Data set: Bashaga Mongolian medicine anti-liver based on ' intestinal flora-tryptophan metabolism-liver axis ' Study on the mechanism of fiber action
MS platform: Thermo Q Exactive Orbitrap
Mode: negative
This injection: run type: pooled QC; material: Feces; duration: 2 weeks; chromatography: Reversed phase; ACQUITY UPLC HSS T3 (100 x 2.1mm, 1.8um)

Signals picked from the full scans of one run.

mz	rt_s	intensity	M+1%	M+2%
284.1252	76	1.1e5	-	-
222.0978	76	9.3e4	-	-
340.0914	76	7.1e4	-	-
126.8798	76	4.5e4	-	-
196.0278	78	5.0e5	-	-
306.9988	78	4.0e5	-	-
122.8929	78	3.7e5	-	-
127.8690	78	3.6e5	-	-
205.0823	78	3.6e5	-	-
158.8457	78	3.6e5	-	-
334.1254	78	3.4e5	-	-
202.0714	78	3.2e5	-	-
305.0644	78	3.2e5	-	-
333.0593	78	2.9e5	-	-
217.0471	78	2.8e5	-	-
319.1146	78	2.8e5	-	-
157.8619	78	2.8e5	-	-
157.0608	78	2.6e5	-	-
232.0465	78	2.6e5	-	-
204.0870	78	2.3e5	-	-
177.8438	78	2.3e5	-	-
232.0934	78	2.1e5	-	-
253.0563	78	2.1e5	-	-
381.1086	78	1.9e5	-	-
451.0180	78	1.9e5	-	-
259.0223	78	1.8e5	-	-
202.0826	78	1.7e5	-	-
390.1519	78	1.7e5	-	-
236.0341	78	1.6e5	-	-
260.1251	78	1.6e5	-	-
261.0727	78	1.5e5	-	-
446.1777	78	1.5e5	-	-
124.8900	78	1.4e5	-	-
213.0164	78	1.3e5	-	-
286.0604	78	1.1e5	-	-
272.0077	78	1.1e5	-	-
269.0880	78	1.0e5	-	-
192.0871	78	9.2e4	-	-
321.0873	78	5.2e4	-	-
372.0255	78	5.0e4	-	-
194.9052	78	3.3e4	-	-
394.0205	80	5.5e5	-	-
209.0660	80	5.1e5	-	-
185.9858	80	4.3e5	-	-
235.9416	80	3.9e5	-	-
270.9586	80	3.0e5	-	-
210.0070	80	2.3e5	-	-
181.0709	80	2.0e5	-	-
313.9498	80	1.9e5	-	-
321.9628	80	1.9e5	-	-
215.0218	80	1.8e5	-	-
355.0882	80	1.5e5	-	-
276.9874	80	1.5e5	-	-
122.9745	80	1.4e5	-	-
162.0762	80	1.4e5	-	-
239.0769	80	1.3e5	-	-
321.1300	80	1.3e5	-	-
200.0556	80	1.1e5	-	-
221.0233	80	1.1e5	-	-
210.0435	80	9.0e4	-	-
181.0595	80	8.7e4	-	-
315.9799	80	4.9e4	-	-
152.9852	82	5.5e5	-	-
153.8675	82	5.1e5	-	-
248.9706	82	5.1e5	-	-
187.0185	82	5.0e5	-	-
272.0542	82	4.2e5	-	-
182.0120	82	4.1e5	-	-
180.0327	82	4.1e5	-	-
152.9947	82	3.9e5	-	-
155.8645	82	3.7e5	-	-
178.0712	82	3.7e5	-	-
168.9802	82	3.0e5	-	-
396.1142	82	2.9e5	-	-
240.0180	82	2.8e5	-	-
210.9914	82	2.8e5	-	-
199.0274	82	2.5e5	-	-
201.9199	82	2.4e5	-	-
281.9234	82	2.4e5	-	-
364.0103	82	2.4e5	-	-
222.8293	82	2.3e5	-	-
195.0074	82	2.2e5	-	-
224.8265	82	2.1e5	-	-
286.9535	82	2.1e5	-	-
277.9728	82	2.0e5	-	-
285.0285	82	2.0e5	-	-
116.0340	82	2.0e5	-	-
229.0019	82	2.0e5	-	-
118.9257	82	1.9e5	-	-
244.1662	82	1.8e5	-	-
150.9695	82	1.7e5	-	-
103.0387	82	1.6e5	-	-
231.0981	82	1.5e5	-	-
250.0932	82	1.5e5	-	-
379.0204	82	1.4e5	-	-
242.0337	82	1.3e5	-	-
231.9674	82	1.1e5	-	-
272.0449	82	9.9e4	-	-
400.1467	82	9.6e4	-	-
187.0716	82	8.9e4	-	-
188.0022	82	7.6e4	-	-
238.9864	82	7.5e4	-	-
264.0725	84	4.1e5	-	-
237.0183	84	3.6e5	-	-
380.9238	84	3.2e5	-	-
169.0166	84	2.8e5	-	-
171.9456	84	2.5e5	-	-
141.8669	84	2.1e5	-	-
233.0775	84	2.0e5	-	-
255.0180	84	1.9e5	-	-
246.1094	84	1.6e5	-	-
556.0734	84	1.4e5	-	-
212.0229	84	1.4e5	-	-
143.8641	84	1.3e5	-	-
126.9038	84	1.2e5	-	-
317.0553	84	1.1e5	-	-
206.9963	84	9.4e4	-	-
343.1242	84	4.8e4	-	-
276.0295	84	4.5e4	-	-
188.9968	86	5.1e5	-	-
457.1202	86	3.0e5	-	-
160.0605	86	2.8e5	-	-
455.1021	86	2.8e5	-	-
429.9971	86	2.7e5	-	-
544.0731	86	2.7e5	-	-
170.0449	86	2.1e5	-	-
471.0765	86	2.0e5	-	-
290.0882	86	1.9e5	-	-
152.0012	86	1.4e5	-	-
482.0202	86	1.3e5	-	-
320.0079	86	1.3e5	-	-
323.1460	86	9.3e4	-	-
182.0449	86	6.2e4	-	-
327.0933	88	5.2e5	-	-
252.0182	88	5.1e5	-	-
237.0612	88	5.1e5	-	-
274.1046	88	4.9e5	-	-
301.1040	88	3.9e5	-	-
267.0720	88	3.6e5	-	-
440.0258	88	3.6e5	-	-
323.0985	88	3.3e5	-	-
105.0180	88	3.2e5	-	-
462.0924	88	3.0e5	-	-
701.1900	88	3.0e5	-	-
173.0559	88	2.5e5	-	-
418.1122	88	2.5e5	-	-
203.0667	88	2.4e5	-	-
159.0765	88	2.3e5	-	-
706.1257	88	2.3e5	-	-
415.1091	88	2.3e5	-	-
315.0769	88	2.3e5	-	-
167.0010	88	2.2e5	-	-
247.9622	88	2.2e5	-	-
721.2002	88	2.2e5	-	-
284.0446	88	2.1e5	-	-
224.0230	88	2.1e5	-	-
265.0566	88	2.1e5	-	-
251.0772	88	2.1e5	-	-
449.1070	88	2.1e5	-	-
234.0616	88	2.0e5	-	-
339.0936	88	1.8e5	-	-
142.0499	88	1.8e5	-	-
382.1357	88	1.8e5	-	-
222.0073	88	1.8e5	-	-
225.0989	88	1.8e5	-	-
236.0772	88	1.8e5	-	-
325.0780	88	1.7e5	-	-
125.0232	88	1.6e5	-	-
362.9898	88	1.6e5	-	-
253.0023	88	1.5e5	-	-
254.0339	88	1.4e5	-	-
115.0388	88	1.4e5	-	-
204.0508	88	1.3e5	-	-
411.0234	88	1.2e5	-	-
500.0713	88	1.2e5	-	-
501.1463	88	1.2e5	-	-
260.0886	88	1.2e5	-	-
306.0830	88	1.1e5	-	-
194.0121	88	1.1e5	-	-
216.0984	88	1.1e5	-	-
275.0887	88	1.1e5	-	-
253.0135	88	1.1e5	-	-
433.1201	88	1.1e5	-	-
227.1146	88	1.0e5	-	-
262.0933	88	1.0e5	-	-
140.0343	88	9.4e4	-	-
409.0962	88	8.9e4	-	-
271.0127	88	8.8e4	-	-
305.1355	88	8.4e4	-	-
159.0289	88	8.4e4	-	-
322.9921	88	8.3e4	-	-
389.0759	88	7.9e4	-	-
489.1462	90	4.7e5	-	-
282.0289	90	4.0e5	-	-
238.1293	90	3.4e5	-	-
486.0323	90	2.8e5	-	-
262.0568	90	2.5e5	-	-
173.0922	90	2.5e5	-	-
182.0563	90	2.0e5	-	-
299.0983	90	1.9e5	-	-
